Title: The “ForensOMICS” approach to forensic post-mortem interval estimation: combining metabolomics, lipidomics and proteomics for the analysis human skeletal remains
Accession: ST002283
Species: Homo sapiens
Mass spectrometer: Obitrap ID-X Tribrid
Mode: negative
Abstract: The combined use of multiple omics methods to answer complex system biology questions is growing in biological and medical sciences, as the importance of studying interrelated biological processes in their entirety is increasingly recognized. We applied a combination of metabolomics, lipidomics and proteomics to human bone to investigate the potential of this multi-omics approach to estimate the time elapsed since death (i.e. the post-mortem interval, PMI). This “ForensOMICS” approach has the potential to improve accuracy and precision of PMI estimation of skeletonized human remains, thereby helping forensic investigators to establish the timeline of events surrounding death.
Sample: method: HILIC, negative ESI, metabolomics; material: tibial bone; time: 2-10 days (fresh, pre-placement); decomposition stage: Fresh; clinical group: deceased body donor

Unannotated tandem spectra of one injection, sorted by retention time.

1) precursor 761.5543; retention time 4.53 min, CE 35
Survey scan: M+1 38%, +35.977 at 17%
{"mz": [156.944, 167.214, 356.328, 366.949, 369.809, 402.110, 471.461, 489.496, 761.552],
 "height": [22, 23, 29, 29, 23, 25, 29, 27, 100]}

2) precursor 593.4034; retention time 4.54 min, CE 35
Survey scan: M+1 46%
{"mz": [133.081, 136.067, 190.872, 285.820, 288.039, 433.147, 557.810],
 "height": [70, 75, 82, 91, 100, 86, 89]}

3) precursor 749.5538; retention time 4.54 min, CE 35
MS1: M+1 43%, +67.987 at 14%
{"mz": [125.096, 144.895, 189.793, 254.104, 416.189, 417.501, 470.332, 749.554],
 "height": [22, 19, 26, 22, 23, 24, 28, 100]}

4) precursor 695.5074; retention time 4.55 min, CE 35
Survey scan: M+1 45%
{"mz": [85.103, 112.937, 154.955, 223.229, 281.247, 419.870, 558.232],
 "height": [57, 57, 59, 60, 100, 66, 59]}

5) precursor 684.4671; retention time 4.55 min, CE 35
{"mz": [112.984, 160.813, 247.127, 507.320, 563.329],
 "height": [90, 77, 82, 100, 85]}

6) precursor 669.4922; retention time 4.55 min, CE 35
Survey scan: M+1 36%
{"mz": [135.919, 155.898, 163.797, 169.092, 212.195, 452.871, 524.580],
 "height": [79, 92, 82, 100, 93, 96, 99]}

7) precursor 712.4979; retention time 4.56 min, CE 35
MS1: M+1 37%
{"mz": [100.641, 104.331, 125.343, 134.780, 154.686, 171.404, 173.406, 174.956, 182.297, 299.232, 494.306],
 "height": [7, 7, 6, 7, 7, 6, 100, 7, 8, 8, 8]}

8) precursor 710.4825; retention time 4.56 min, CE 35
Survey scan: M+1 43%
{"mz": [98.029, 101.922, 112.106, 149.875, 180.002, 257.163, 353.118, 379.869, 690.171],
 "height": [86, 81, 80, 82, 80, 95, 84, 79, 100]}

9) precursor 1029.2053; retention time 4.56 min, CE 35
{"mz": [100.108, 144.844, 195.196, 223.027, 317.293, 456.217, 559.496, 722.285],
 "height": [53, 67, 75, 100, 98, 98, 82, 92]}

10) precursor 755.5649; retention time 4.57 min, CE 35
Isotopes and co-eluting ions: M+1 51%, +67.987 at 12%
{"mz": [92.932, 104.879, 116.072, 136.854, 173.954, 213.048, 259.245, 281.245, 333.049, 533.599],
 "height": [39, 45, 53, 60, 69, 75, 74, 95, 79, 100]}

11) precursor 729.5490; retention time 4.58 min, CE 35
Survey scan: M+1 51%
{"mz": [87.106, 152.197, 160.157, 684.674, 691.564],
 "height": [93, 85, 97, 100, 100]}

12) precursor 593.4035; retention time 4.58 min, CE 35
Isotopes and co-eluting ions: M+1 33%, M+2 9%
{"mz": [87.065, 103.997, 215.274, 439.224, 447.959, 472.858],
 "height": [100, 75, 73, 84, 78, 81]}

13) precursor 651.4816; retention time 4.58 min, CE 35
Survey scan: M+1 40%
{"mz": [93.883, 101.113, 104.877, 174.956, 224.861, 242.263, 407.893, 472.729, 518.130, 600.392],
 "height": [59, 77, 63, 100, 61, 62, 62, 67, 64, 69]}

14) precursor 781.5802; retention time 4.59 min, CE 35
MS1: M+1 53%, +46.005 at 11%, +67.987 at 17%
{"mz": [100.933, 111.081, 115.920, 158.975, 173.082, 241.843, 243.967, 255.231, 295.226, 454.954, 504.274, 525.339, 781.584],
 "height": [55, 84, 46, 40, 46, 43, 44, 100, 86, 50, 46, 48, 86]}

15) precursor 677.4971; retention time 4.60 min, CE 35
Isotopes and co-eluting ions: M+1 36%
{"mz": [92.053, 147.844, 180.157, 275.982, 289.009, 319.370, 323.017, 473.804, 498.570, 519.278, 530.189],
 "height": [86, 86, 88, 94, 87, 82, 90, 100, 81, 79, 90]}

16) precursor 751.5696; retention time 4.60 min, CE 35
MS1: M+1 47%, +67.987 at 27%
{"mz": [97.065, 112.985, 159.065, 224.912, 255.233, 256.100, 256.236, 297.241, 327.979, 449.447, 513.699, 572.634, 601.973, 751.567],
 "height": [22, 12, 12, 13, 29, 12, 12, 14, 12, 14, 12, 12, 14, 100]}

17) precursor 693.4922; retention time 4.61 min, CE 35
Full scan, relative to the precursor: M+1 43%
{"mz": [80.710, 91.740, 93.412, 102.414, 106.770, 115.376, 125.814, 126.214, 148.207, 156.025, 173.407, 175.885, 258.014, 361.557],
 "height": [6, 7, 8, 7, 8, 7, 7, 7, 8, 9, 100, 7, 7, 7]}

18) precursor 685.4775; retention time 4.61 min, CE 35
{"mz": [112.985, 133.162, 203.794, 307.998, 328.080, 402.478, 429.101, 507.320, 550.942, 639.411],
 "height": [100, 67, 66, 68, 67, 67, 60, 76, 64, 84]}

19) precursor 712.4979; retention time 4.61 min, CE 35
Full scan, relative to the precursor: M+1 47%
{"mz": [86.030, 399.089, 410.382],
 "height": [94, 95, 100]}

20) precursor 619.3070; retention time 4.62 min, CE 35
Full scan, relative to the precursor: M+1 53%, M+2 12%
{"mz": [100.933, 114.056, 115.920, 158.975],
 "height": [82, 7, 43, 100]}

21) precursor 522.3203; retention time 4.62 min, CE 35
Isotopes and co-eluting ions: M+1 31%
{"mz": [112.985, 155.840, 163.910, 169.149, 283.723, 306.827],
 "height": [100, 79, 74, 79, 81, 84]}

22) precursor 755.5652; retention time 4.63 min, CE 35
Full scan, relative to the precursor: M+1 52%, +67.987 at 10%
{"mz": [100.933, 102.901, 115.061, 119.114, 128.060, 135.070, 144.166, 158.974, 313.679, 658.829, 755.560],
 "height": [50, 32, 42, 44, 51, 45, 61, 96, 63, 75, 100]}

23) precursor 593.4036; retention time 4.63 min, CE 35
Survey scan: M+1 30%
{"mz": [120.148, 168.841, 241.971, 256.063, 263.285, 311.847, 427.076],
 "height": [73, 68, 100, 93, 73, 90, 77]}

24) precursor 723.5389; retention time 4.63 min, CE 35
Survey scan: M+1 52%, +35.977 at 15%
{"mz": [92.888, 125.097, 151.174, 167.108, 255.233, 257.129, 266.314, 498.954, 550.672, 723.543],
 "height": [16, 16, 15, 21, 22, 17, 14, 15, 15, 100]}

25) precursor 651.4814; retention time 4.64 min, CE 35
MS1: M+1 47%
{"mz": [136.167, 174.955, 176.108, 241.970, 306.299, 308.258, 373.429, 625.120],
 "height": [84, 86, 74, 78, 72, 92, 80, 100]}

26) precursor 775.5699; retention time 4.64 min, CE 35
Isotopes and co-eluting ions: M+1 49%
{"mz": [92.902, 100.003, 115.001, 125.096, 142.863, 187.097, 255.232, 293.211, 293.228, 499.362, 552.074, 775.568],
 "height": [9, 10, 12, 66, 14, 19, 33, 39, 20, 30, 22, 100]}

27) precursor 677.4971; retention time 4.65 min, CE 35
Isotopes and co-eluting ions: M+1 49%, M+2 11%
{"mz": [146.087, 249.932, 268.811, 418.708, 503.011, 529.901, 657.157],
 "height": [91, 74, 73, 100, 89, 85, 84]}

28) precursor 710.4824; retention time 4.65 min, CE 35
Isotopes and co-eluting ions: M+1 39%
{"mz": [94.063, 120.864, 186.939, 188.979, 191.933, 278.048, 282.982, 338.359, 444.720, 596.235],
 "height": [93, 82, 98, 91, 80, 88, 92, 100, 90, 89]}

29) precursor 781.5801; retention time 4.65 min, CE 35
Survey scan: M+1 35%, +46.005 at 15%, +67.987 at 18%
{"mz": [111.081, 115.920, 116.846, 117.088, 158.975, 169.144, 227.872, 255.232, 256.903, 485.347, 550.464, 608.201],
 "height": [66, 44, 27, 26, 72, 41, 46, 100, 43, 62, 50, 49]}

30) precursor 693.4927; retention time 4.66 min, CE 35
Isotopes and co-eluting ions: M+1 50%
{"mz": [140.098, 154.071, 172.125, 180.986, 245.731, 508.236, 512.022, 519.901, 575.901, 579.252, 619.941, 629.524, 633.496],
 "height": [66, 58, 66, 73, 78, 64, 64, 64, 62, 68, 63, 100, 68]}

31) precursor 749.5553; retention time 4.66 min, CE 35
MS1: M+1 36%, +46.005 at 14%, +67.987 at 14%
{"mz": [125.096, 143.865, 156.002, 159.806, 183.073, 204.827, 269.022, 274.266, 316.856, 366.979, 439.509, 579.120, 721.139, 749.555],
 "height": [24, 18, 17, 19, 19, 19, 18, 24, 19, 24, 20, 22, 23, 100]}

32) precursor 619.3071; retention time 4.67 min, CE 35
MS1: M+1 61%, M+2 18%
{"mz": [81.903, 95.990, 97.932, 100.933, 105.146, 112.911, 115.920, 158.975, 165.868, 483.299],
 "height": [7, 6, 6, 77, 6, 6, 36, 100, 7, 10]}

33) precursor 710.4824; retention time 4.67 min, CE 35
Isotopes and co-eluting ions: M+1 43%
{"mz": [84.066, 174.900, 194.159, 452.533, 456.117, 648.080],
 "height": [72, 77, 82, 100, 83, 83]}

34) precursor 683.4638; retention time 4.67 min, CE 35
{"mz": [100.933, 179.995, 207.793, 333.673, 371.753, 403.882, 406.897, 505.318, 528.554, 550.305, 629.817, 637.414],
 "height": [12, 8, 8, 9, 9, 9, 9, 100, 9, 11, 10, 37]}

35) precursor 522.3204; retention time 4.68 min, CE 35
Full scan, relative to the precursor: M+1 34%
{"mz": [73.977, 121.840, 154.134, 197.974, 302.995, 483.016, 508.139],
 "height": [81, 71, 100, 81, 65, 79, 76]}

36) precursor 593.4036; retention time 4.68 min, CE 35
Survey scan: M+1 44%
{"mz": [104.877, 163.905, 205.124, 233.897, 253.153, 287.760, 303.918, 516.304],
 "height": [79, 88, 83, 90, 90, 85, 88, 100]}

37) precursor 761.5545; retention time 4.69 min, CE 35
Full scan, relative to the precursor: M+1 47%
{"mz": [197.117, 197.197, 199.169, 223.173, 253.215, 558.377, 632.485, 645.844, 761.553],
 "height": [13, 7, 7, 7, 12, 7, 7, 7, 100]}

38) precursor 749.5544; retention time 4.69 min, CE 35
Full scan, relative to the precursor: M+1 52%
{"mz": [86.005, 94.071, 97.065, 112.985, 159.065, 212.057, 300.729, 471.334, 480.312, 527.004, 675.543],
 "height": [38, 36, 95, 53, 69, 74, 70, 100, 76, 75, 83]}

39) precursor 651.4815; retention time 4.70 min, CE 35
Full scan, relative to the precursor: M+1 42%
{"mz": [87.915, 129.975, 148.124, 174.955, 238.985, 271.750, 503.283, 580.702],
 "height": [72, 70, 71, 100, 81, 71, 89, 81]}

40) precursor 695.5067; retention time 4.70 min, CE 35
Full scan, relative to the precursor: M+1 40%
{"mz": [258.221, 504.451, 549.708, 682.771],
 "height": [75, 100, 76, 76]}

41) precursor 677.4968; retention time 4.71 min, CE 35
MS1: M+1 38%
{"mz": [91.066, 93.080, 98.980, 102.876, 240.070, 241.849, 324.189, 388.083, 529.509, 546.162, 637.942],
 "height": [82, 70, 82, 100, 82, 82, 95, 100, 82, 87, 83]}

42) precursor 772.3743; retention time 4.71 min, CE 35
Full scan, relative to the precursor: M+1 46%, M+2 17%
{"mz": [100.933, 115.920, 145.070, 151.103, 151.828, 158.974, 209.994, 217.816, 251.068, 286.800, 462.284, 490.314, 594.380, 726.476],
 "height": [39, 43, 14, 16, 17, 76, 20, 20, 18, 17, 71, 20, 100, 59]}

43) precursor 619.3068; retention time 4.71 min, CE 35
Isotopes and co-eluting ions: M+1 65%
{"mz": [94.047, 100.933, 115.920, 158.975, 183.204, 227.738, 552.984],
 "height": [23, 79, 36, 100, 23, 23, 29]}

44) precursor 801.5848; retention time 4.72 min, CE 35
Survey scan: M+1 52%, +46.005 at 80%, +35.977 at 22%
{"mz": [125.096, 144.889, 145.984, 181.982, 222.124, 250.831, 265.846, 279.801, 281.248, 288.764, 293.211, 300.192, 537.343, 801.586],
 "height": [64, 16, 19, 18, 17, 21, 21, 22, 34, 18, 52, 21, 28, 100]}

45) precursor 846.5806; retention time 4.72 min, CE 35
{"mz": [124.851, 173.981, 189.036, 222.953, 228.988, 283.262, 295.226, 409.261, 475.013, 517.206, 556.290, 726.530, 778.584, 786.563],
 "height": [10, 13, 15, 13, 14, 22, 32, 15, 16, 17, 15, 17, 20, 100]}

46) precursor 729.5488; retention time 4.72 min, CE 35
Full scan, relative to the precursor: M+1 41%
{"mz": [121.160, 155.875, 191.026, 257.220, 289.268, 364.182, 489.946, 714.859],
 "height": [100, 92, 91, 98, 83, 98, 93, 97]}

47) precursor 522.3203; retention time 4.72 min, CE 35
{"mz": [72.079, 281.184, 380.234, 514.989],
 "height": [85, 100, 90, 94]}

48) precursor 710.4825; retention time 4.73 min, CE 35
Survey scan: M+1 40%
{"mz": [177.806, 188.851, 243.740, 246.057, 246.157, 249.247, 252.959, 264.217, 280.908, 318.842, 424.076, 428.200],
 "height": [85, 93, 90, 100, 91, 84, 99, 93, 87, 95, 100, 99]}

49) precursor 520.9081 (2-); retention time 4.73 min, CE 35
{"mz": [112.985, 147.288, 147.296, 147.306, 147.316, 147.325, 147.333, 173.409, 248.898, 248.959, 316.886, 316.946, 384.873, 406.865],
 "height": [90, 21, 22, 34, 54, 21, 22, 100, 37, 65, 29, 45, 25, 27]}

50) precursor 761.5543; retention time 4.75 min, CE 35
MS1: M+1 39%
{"mz": [142.939, 171.802, 177.893, 179.106, 197.117, 202.934, 208.832, 210.945, 227.200, 251.062, 255.231, 281.246, 701.520, 761.554],
 "height": [4, 5, 6, 7, 14, 6, 6, 5, 10, 5, 11, 6, 8, 100]}

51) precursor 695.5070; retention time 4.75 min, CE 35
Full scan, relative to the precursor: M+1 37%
{"mz": [90.021, 121.883, 143.172, 253.971, 258.299, 269.242, 388.188, 647.813],
 "height": [70, 72, 68, 100, 67, 74, 79, 73]}

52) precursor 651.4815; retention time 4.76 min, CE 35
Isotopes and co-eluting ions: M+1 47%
{"mz": [115.021, 151.959, 174.955, 212.029, 312.733, 353.023, 409.292, 539.542],
 "height": [72, 67, 100, 67, 69, 70, 70, 78]}

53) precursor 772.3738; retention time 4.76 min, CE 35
{"mz": [100.933, 115.920, 158.975, 174.173, 181.055, 341.108, 352.979, 418.372, 462.284, 466.413, 594.380, 598.586, 656.371, 726.477],
 "height": [49, 36, 100, 21, 24, 22, 24, 29, 50, 25, 68, 28, 26, 63]}

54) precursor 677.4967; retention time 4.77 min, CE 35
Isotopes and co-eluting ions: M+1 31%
{"mz": [113.902, 200.019, 271.746, 441.914, 454.018, 600.753],
 "height": [92, 86, 89, 85, 100, 99]}

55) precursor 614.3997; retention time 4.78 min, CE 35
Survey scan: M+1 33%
{"mz": [93.042, 101.045, 151.861, 164.168, 321.237, 374.274, 444.326, 464.377, 484.758, 511.507],
 "height": [77, 81, 100, 90, 82, 79, 84, 87, 89, 93]}

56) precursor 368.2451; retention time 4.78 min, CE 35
{"mz": [68.912, 71.895, 169.038, 199.045, 224.076, 254.051, 266.014, 268.066, 296.097, 324.092, 354.674, 356.745],
 "height": [8, 9, 10, 25, 49, 13, 13, 19, 43, 100, 9, 9]}

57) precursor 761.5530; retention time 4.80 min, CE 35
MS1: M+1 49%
{"mz": [100.127, 161.821, 168.042, 197.117, 225.184, 253.214, 255.231, 264.085, 377.706, 409.484, 501.593, 701.523, 761.554],
 "height": [5, 7, 22, 16, 11, 15, 11, 8, 11, 9, 10, 56, 100]}

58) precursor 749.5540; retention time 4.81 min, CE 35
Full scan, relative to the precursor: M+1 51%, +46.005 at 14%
{"mz": [113.878, 114.905, 121.915, 140.815, 170.079, 237.730, 364.320, 427.255, 714.432, 749.552],
 "height": [8, 7, 8, 13, 13, 13, 14, 15, 19, 100]}

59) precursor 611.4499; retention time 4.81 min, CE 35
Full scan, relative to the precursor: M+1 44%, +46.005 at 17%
{"mz": [99.008, 242.069, 386.698, 408.484, 428.963, 442.368, 576.800, 581.387, 593.418],
 "height": [100, 14, 13, 14, 17, 18, 17, 14, 15]}

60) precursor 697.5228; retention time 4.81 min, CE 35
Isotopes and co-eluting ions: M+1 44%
{"mz": [84.008, 236.103, 349.031, 365.093],
 "height": [100, 70, 77, 74]}

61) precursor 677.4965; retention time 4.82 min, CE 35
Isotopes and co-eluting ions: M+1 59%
{"mz": [87.033, 112.082, 137.039, 178.986, 339.883, 452.173, 460.990, 599.272, 608.683],
 "height": [85, 95, 91, 79, 91, 92, 100, 96, 98]}

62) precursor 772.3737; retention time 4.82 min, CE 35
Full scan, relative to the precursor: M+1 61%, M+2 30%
{"mz": [100.933, 115.920, 135.889, 158.975, 191.194, 240.063, 364.670, 462.250, 462.284, 506.321, 578.785, 594.381, 726.477, 738.078],
 "height": [49, 27, 15, 99, 14, 17, 17, 18, 75, 20, 20, 100, 77, 18]}

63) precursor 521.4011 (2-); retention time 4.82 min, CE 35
{"mz": [112.985, 147.299, 147.308, 147.318, 147.327, 173.408, 180.972, 248.898, 248.959, 316.886, 316.946, 384.873, 406.865, 521.401],
 "height": [22, 6, 15, 12, 8, 28, 5, 14, 17, 13, 12, 8, 7, 100]}

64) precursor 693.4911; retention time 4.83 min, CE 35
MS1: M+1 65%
{"mz": [93.240, 97.341, 108.444, 127.542, 173.403, 173.412, 222.605, 294.018, 525.669, 563.214],
 "height": [8, 10, 9, 10, 100, 38, 9, 9, 10, 11]}

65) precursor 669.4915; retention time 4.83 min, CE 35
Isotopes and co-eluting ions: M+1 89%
{"mz": [179.917, 197.109, 298.051, 449.420],
 "height": [81, 95, 80, 100]}

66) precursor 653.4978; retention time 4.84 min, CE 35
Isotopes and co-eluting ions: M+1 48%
{"mz": [101.796, 153.389, 167.638, 173.400, 173.410, 193.010, 225.727, 290.862, 379.159],
 "height": [15, 17, 19, 32, 100, 15, 19, 18, 18]}

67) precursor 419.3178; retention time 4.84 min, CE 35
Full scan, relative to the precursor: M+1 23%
{"mz": [69.024, 71.969, 89.024, 109.119, 152.822, 223.860, 225.019, 248.152, 259.901, 357.282, 375.271],
 "height": [24, 19, 100, 22, 23, 23, 22, 20, 23, 52, 28]}

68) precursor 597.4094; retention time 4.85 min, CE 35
{"mz": [182.007, 218.198, 234.193, 346.385, 354.394, 357.075, 506.523, 567.562],
 "height": [79, 89, 100, 94, 76, 80, 85, 81]}

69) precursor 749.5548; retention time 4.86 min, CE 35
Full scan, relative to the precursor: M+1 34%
{"mz": [104.913, 127.912, 151.977, 174.181, 253.216, 368.128, 503.075, 507.288, 537.834, 581.956, 749.553],
 "height": [9, 9, 13, 14, 16, 14, 16, 17, 15, 16, 100]}

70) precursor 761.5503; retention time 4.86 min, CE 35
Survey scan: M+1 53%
{"mz": [151.076, 168.042, 255.232, 260.122, 285.106, 294.138, 366.132, 415.370, 469.852, 578.612, 655.866, 686.099, 701.520, 761.553],
 "height": [13, 45, 22, 18, 20, 17, 17, 22, 20, 19, 21, 20, 100, 75]}

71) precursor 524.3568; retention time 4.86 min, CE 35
{"mz": [135.836, 192.112, 311.797, 326.822, 356.813, 359.224, 428.399],
 "height": [89, 97, 92, 100, 91, 89, 84]}

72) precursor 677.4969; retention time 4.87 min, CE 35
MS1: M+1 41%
{"mz": [176.935, 201.197, 226.881, 233.065, 611.168, 656.961, 672.860],
 "height": [70, 69, 77, 82, 82, 100, 96]}

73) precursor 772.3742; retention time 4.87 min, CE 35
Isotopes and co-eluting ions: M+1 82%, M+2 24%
{"mz": [100.933, 115.920, 133.155, 158.975, 194.000, 251.937, 267.054, 380.835, 462.250, 462.285, 556.793, 594.381, 726.479, 728.688],
 "height": [66, 43, 16, 100, 20, 17, 17, 18, 20, 76, 19, 98, 49, 22]}

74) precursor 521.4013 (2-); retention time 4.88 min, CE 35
{"mz": [112.985, 173.402, 173.412, 180.972, 189.502, 219.428, 248.899, 248.959, 316.885, 316.947, 320.982, 384.873, 521.402, 585.677],
 "height": [27, 37, 21, 7, 5, 5, 15, 15, 17, 9, 5, 7, 100, 5]}

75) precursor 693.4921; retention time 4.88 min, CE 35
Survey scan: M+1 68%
{"mz": [131.064, 172.225, 221.993, 240.861, 526.031, 647.532],
 "height": [68, 79, 70, 82, 79, 100]}

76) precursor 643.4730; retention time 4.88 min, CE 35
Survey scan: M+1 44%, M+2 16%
{"mz": [120.840, 132.174, 174.810, 365.345, 465.751, 531.683, 597.366],
 "height": [62, 71, 69, 59, 68, 66, 100]}

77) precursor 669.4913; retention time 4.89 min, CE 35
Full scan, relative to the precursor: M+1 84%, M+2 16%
{"mz": [89.998, 177.793, 204.165, 210.029],
 "height": [79, 100, 87, 91]}

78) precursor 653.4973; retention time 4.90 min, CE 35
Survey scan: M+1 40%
{"mz": [93.128, 211.081, 353.657, 527.281, 550.569],
 "height": [83, 94, 79, 100, 85]}

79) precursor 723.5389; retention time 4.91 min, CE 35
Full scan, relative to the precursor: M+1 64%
{"mz": [141.092, 144.876, 144.901, 184.219, 257.084, 319.087, 370.023, 509.852, 642.087, 723.544],
 "height": [32, 29, 34, 28, 30, 27, 26, 28, 31, 100]}

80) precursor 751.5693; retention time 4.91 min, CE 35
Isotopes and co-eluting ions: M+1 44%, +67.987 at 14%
{"mz": [94.009, 112.985, 125.096, 154.189, 169.122, 212.156, 214.757, 234.838, 335.935, 389.993, 501.887, 624.932, 751.568],
 "height": [7, 19, 29, 13, 16, 14, 13, 13, 16, 15, 13, 15, 100]}

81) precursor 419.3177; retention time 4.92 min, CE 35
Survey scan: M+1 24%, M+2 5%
{"mz": [89.024, 346.329, 357.282, 375.273],
 "height": [100, 15, 50, 27]}

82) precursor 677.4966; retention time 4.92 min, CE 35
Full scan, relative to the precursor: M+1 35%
{"mz": [134.992, 193.126, 353.108, 621.231],
 "height": [86, 78, 98, 100]}

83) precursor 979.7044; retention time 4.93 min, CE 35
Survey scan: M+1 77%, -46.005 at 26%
{"mz": [103.969, 109.015, 112.930, 140.135, 222.767, 259.058, 307.685, 528.953, 532.167, 667.896, 686.455],
 "height": [41, 50, 57, 57, 72, 68, 75, 83, 80, 89, 100]}

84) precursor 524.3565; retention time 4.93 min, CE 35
{"mz": [122.869, 126.895, 151.977, 394.695],
 "height": [100, 90, 99, 87]}

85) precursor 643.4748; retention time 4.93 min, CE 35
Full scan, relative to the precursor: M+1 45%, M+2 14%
{"mz": [163.104, 220.764, 224.824, 290.222, 397.037, 398.034, 490.095, 507.319, 597.368],
 "height": [52, 63, 59, 61, 54, 58, 73, 81, 100]}

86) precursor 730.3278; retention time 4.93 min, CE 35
{"mz": [100.934, 115.921, 158.975, 165.180, 462.288, 546.241, 552.338, 571.748, 594.386, 684.437],
 "height": [56, 35, 35, 14, 100, 19, 65, 25, 75, 94]}

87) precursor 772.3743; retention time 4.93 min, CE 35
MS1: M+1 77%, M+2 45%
{"mz": [100.933, 105.092, 115.920, 158.975, 186.096, 226.176, 324.241, 400.217, 427.473, 462.284, 494.820, 594.380, 726.478],
 "height": [56, 13, 42, 93, 18, 23, 23, 22, 25, 100, 22, 77, 50]}

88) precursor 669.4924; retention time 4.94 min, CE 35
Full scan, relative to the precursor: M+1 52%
{"mz": [85.095, 97.951, 99.964, 176.087, 296.069, 396.745, 647.694],
 "height": [68, 66, 72, 88, 78, 72, 100]}

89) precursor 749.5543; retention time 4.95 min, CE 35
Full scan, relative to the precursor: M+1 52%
{"mz": [89.955, 94.972, 96.956, 103.005, 121.832, 152.915, 203.236, 205.258, 309.869, 394.837, 421.114, 749.552],
 "height": [10, 9, 9, 11, 12, 14, 15, 15, 16, 17, 19, 100]}

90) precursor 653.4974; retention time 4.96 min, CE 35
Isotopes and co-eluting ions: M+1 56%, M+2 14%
{"mz": [102.913, 142.167, 158.083, 166.931, 214.047, 261.743, 597.278],
 "height": [60, 68, 84, 74, 67, 100, 69]}

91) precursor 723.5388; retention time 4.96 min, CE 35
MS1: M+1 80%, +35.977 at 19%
{"mz": [82.026, 84.963, 137.011, 164.884, 199.243, 201.770, 241.984, 258.913, 323.907, 502.140, 514.874, 723.544],
 "height": [29, 26, 28, 30, 26, 30, 29, 29, 28, 27, 34, 100]}
